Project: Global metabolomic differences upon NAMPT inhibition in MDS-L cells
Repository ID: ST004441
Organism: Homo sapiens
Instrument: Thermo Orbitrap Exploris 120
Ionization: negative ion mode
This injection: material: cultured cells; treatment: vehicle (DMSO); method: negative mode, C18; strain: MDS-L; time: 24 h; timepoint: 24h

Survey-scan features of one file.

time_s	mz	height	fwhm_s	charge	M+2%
141	773.534	5.8e4	16	-	-
141	495.318	5.5e4	2	-	-
141	427.190	5.4e4	2	-	-
141	279.164	5.3e4	8	-	-
141	353.207	4.6e4	2	-	-
141	392.284	4.3e4	6	-	-
141	156.997	4.1e4	6	-	-
142	408.269	1.8e5	5	-	-
142	443.259	7.2e4	7	-	-
142	345.155	5.8e4	2	-	-
142	146.962	5.5e4	5	-	-
142	596.348	5.1e4	5	-	-
142	527.198	4.2e4	7	-	-
142	135.043	3.2e4	2	-	-
142	604.958	2.6e5	1	-	-
142	568.982	2.3e5	2	-	-
142	606.956	1.9e5	1	-	-
142	180.034	1.9e5	19	-	-
142	629.003	1.6e5	1	-	-
142	135.971	1.0e5	7	-	-
142	257.139	6.1e4	7	-	-
142	631.000	5.4e4	3	-	-
142	249.985	5.0e4	5	-	-
142	269.249	4.0e4	3	-	-
142	249.078	4.0e4	4	-	-
142	545.264	3.7e4	2	-	-
142	68.996	3.2e5	81	-	-
142	266.151	2.7e5	43	-	-
142	236.096	1.9e5	40	-	-
142	423.074	1.7e5	1	-	-
142	589.336	1.6e5	12	1	-
142	94.981	1.4e5	60	-	-
142	534.354	1.4e5	25	-	-
142	551.363	9.8e4	12	-	-
142	570.979	9.5e4	1	-	-
142	327.180	9.0e4	14	-	-
142	245.067	7.0e4	9	-	-
142	395.293	5.2e4	2	-	-
142	623.215	4.8e4	3	-	-
142	206.960	4.3e4	2	-	-
142	155.071	4.1e4	1	-	-
142	507.190	3.4e4	2	-	-
142	227.056	3.0e4	2	-	-
142	819.518	3.8e5	2	-	-
142	267.144	1.0e5	3	-	-
142	271.082	5.4e4	9	-	-
142	217.108	4.8e4	9	-	-
142	138.020	3.8e4	3	-	-
142	295.175	2.9e4	2	-	-
143	136.863	2.9e5	2	-	-
143	663.029	8.1e4	1	-	-
143	223.170	6.8e4	2	-	-
143	369.259	6.3e4	12	-	-
143	311.296	4.7e4	3	-	-
143	638.985	4.7e4	1	-	-
143	820.522	1.9e5	2	-	-
143	611.384	1.7e5	28	-	-
143	526.203	1.4e5	13	-	-
143	673.012	1.3e5	1	-	-
143	647.990	1.0e5	1	-	-
143	679.024	8.2e4	2	-	-
143	654.979	5.2e4	1	-	-
144	645.993	2.1e5	1	-	-
144	670.038	1.8e5	1	-	-
144	378.294	5.5e4	17	-	-
144	185.045	3.9e4	1	-	-
144	168.034	3.3e4	2	-	-
144	225.796	2.9e4	2	-	-
144	129.019	1.4e5	33	-	-
144	845.534	6.2e4	3	-	-
144	517.393	5.2e4	2	-	-
144	913.580	4.8e4	2	-	-
144	85.004	3.6e4	4	-	-
144	593.390	3.5e4	2	-	-
144	115.051	3.4e4	2	-	-
144	96.970	1.7e5	19	-	-
144	242.176	6.8e4	2	-	-
144	196.029	6.5e4	12	-	-
144	327.254	6.1e4	8	-	-
144	311.259	5.5e4	4	-	-
144	288.778	5.3e4	7	-	-
144	373.297	5.0e4	4	-	-
144	75.009	4.8e4	3	-	-
144	127.897	1.5e5	18	-	-
144	113.024	3.6e4	8	-	-
145	74.025	4.5e4	3	-	-
145	141.924	3.9e4	2	-	-
145	368.193	3.5e4	2	-	-
145	295.228	6.8e4	5	-	-
145	126.905	6.1e4	9	-	-
145	303.109	5.6e4	7	-	-
145	257.067	4.0e4	3	-	-
145	678.553	3.7e4	4	-	-
145	412.172	3.3e4	3	-	-
145	68.002	3.3e4	3	-	-
145	211.170	3.4e5	2	-	-
145	250.145	2.8e5	2	1	-
145	541.466	1.7e5	1	1	-
145	110.976	1.1e5	12	-	-
145	283.228	9.1e4	13	-	-
145	128.942	5.7e4	7	-	-
145	102.957	5.5e4	6	-	-
145	113.989	5.0e4	8	-	-
145	738.508	4.9e4	6	-	-
145	113.061	4.8e4	4	-	-
145	122.976	4.6e4	5	-	-
145	724.519	4.5e4	2	-	-
145	315.109	4.2e4	1	-	-
145	299.223	4.1e4	2	-	-
145	185.045	4.1e4	6	-	-
145	227.074	3.7e4	6	-	-
145	103.040	3.0e5	16	-	-
145	125.899	2.6e5	17	-	-
145	426.188	1.4e5	5	-	-
145	171.066	7.8e4	5	-	-
145	156.912	7.7e4	22	-	-
145	69.009	5.6e4	8	-	-
145	433.336	5.4e4	4	-	-
145	343.177	5.2e4	7	-	-
145	285.098	5.2e4	18	-	-
145	207.012	5.2e4	4	-	-
145	327.191	3.8e4	2	-	-
145	487.268	3.7e4	4	-	-
145	249.153	3.7e4	3	-	-
146	585.528	1.4e5	17	-	-
146	117.933	9.8e4	2	-	-
146	201.113	7.1e4	3	-	-
146	317.124	5.7e4	13	-	-
146	155.071	4.1e4	4	-	-
146	425.257	3.4e4	2	-	-
146	331.140	6.9e4	6	-	-
146	381.260	5.3e4	8	-	-
146	780.519	4.6e4	3	-	-
146	206.960	3.8e4	3	-	-
146	329.161	3.6e4	6	-	-
146	323.091	3.5e4	4	-	-
146	146.908	3.4e4	2	-	-
146	580.339	3.3e5	1	1	-
146	135.945	9.1e4	5	-	-
146	287.994	8.5e4	13	-	-
146	596.348	6.4e4	8	-	-
146	565.245	5.3e4	7	-	-
146	155.035	5.0e4	4	-	-
146	194.906	4.3e4	8	-	-
146	399.975	4.3e4	3	-	-
146	289.129	4.2e4	10	-	-
146	73.030	3.9e4	2	-	-
146	447.236	3.8e4	2	-	-
146	137.024	3.7e4	6	-	-
146	182.989	3.6e4	4	-	-
147	505.375	2.6e5	1	1	-
147	281.173	2.0e5	2	-	-
147	543.482	1.4e5	3	1	-
147	424.273	4.2e4	4	-	-
147	295.158	3.9e4	2	-	-
147	136.893	3.4e4	2	-	-
147	607.443	1.3e5	2	1	-
147	779.517	5.7e4	12	-	-
147	261.098	4.3e4	1	-	-
147	248.973	3.4e4	3	-	-
147	339.140	5.0e4	1	-	-
147	425.327	4.9e4	2	-	-
147	393.312	4.5e4	21	-	-
147	361.187	1.6e5	2	-	-
147	301.166	1.6e5	2	-	-
147	337.143	1.3e5	2	-	-
147	189.040	1.0e5	36	-	-
147	211.134	6.3e4	2	-	-
147	347.171	5.4e4	2	-	-
147	227.129	5.0e4	2	-	-
147	445.248	4.1e4	2	-	-
147	344.170	3.7e4	2	-	-
148	764.523	6.1e4	9	-	-
148	712.486	5.4e4	6	-	-
148	229.145	3.7e4	4	-	-
148	134.035	6.7e4	14	-	-
148	515.282	5.3e4	14	-	-
148	404.292	4.7e4	6	-	-
148	162.914	4.4e4	6	-	-
148	242.176	4.4e4	1	-	-
148	117.020	4.4e4	21	-	-
148	510.263	4.3e4	2	-	-
148	487.268	3.8e4	10	-	-
148	472.267	3.2e4	2	-	-
148	447.064	1.6e5	2	-	-
148	612.331	6.3e4	8	-	-
148	367.270	5.9e4	2	-	-
148	627.539	5.9e4	3	-	-
148	483.041	5.5e4	1	-	-
148	321.211	5.4e4	1	-	-
148	618.485	4.9e4	18	-	-
148	287.150	4.3e4	4	-	-
148	320.190	4.2e4	10	-	-
148	333.220	3.9e4	2	-	-
148	329.124	3.6e4	3	-	-
148	381.195	3.0e4	2	-	-
148	417.212	3.0e4	2	-	-
148	169.051	6.3e4	24	-	-
148	311.981	4.8e4	7	-	-
148	128.933	4.1e4	3	-	-
